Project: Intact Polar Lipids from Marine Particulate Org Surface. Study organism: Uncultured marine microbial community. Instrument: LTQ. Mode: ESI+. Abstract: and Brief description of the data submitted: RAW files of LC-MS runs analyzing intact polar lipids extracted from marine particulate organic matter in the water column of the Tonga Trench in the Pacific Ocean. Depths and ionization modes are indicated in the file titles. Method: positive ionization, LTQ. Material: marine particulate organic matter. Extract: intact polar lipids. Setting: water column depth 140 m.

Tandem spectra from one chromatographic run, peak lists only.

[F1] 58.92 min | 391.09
148.972:999 279.012:372 167.005:265 260.764:105 371.979:97 113.026:67

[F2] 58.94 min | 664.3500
608.287:999 607.326:403 552.337:325 551.256:180

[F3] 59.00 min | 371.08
328.928:999 195.031:196 310.962:177 352.983:116 295.006:73 268.943:46

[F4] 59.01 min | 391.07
148.925:999 279.041:365 166.890:279 371.994:122 112.990:73

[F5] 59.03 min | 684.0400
428.946:999 340.979:480 355.016:194 665.290:192 666.339:135 429.991:114 266.957:62 628.904:60 342.078:51 358.792:47

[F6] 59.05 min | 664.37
608.311:999 552.348:359 607.332:238 551.268:110

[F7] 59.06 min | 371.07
329.037:999 194.956:417 310.915:278 352.956:264 294.982:119 268.933:81 330.022:56

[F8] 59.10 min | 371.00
328.941:999 311.034:199 353.124:195 195.022:186 133.059:96 177.062:92 283.183:59 295.009:50 268.943:46 327.247:40

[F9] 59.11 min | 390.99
148.938:999 278.994:353 166.940:255 372.017:120 113.086:65

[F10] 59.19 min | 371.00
328.956:999 310.946:204 195.051:175 353.046:146 133.107:65 294.999:42

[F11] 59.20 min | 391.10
148.957:999 278.977:391 166.965:271 372.030:105 260.757:97 112.991:70

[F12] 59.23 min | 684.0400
428.993:999 341.034:465 355.025:209 665.343:204 666.330:127 430.041:116 628.922:65 342.043:62 358.663:54 267.074:54 325.048:45 626.907:44
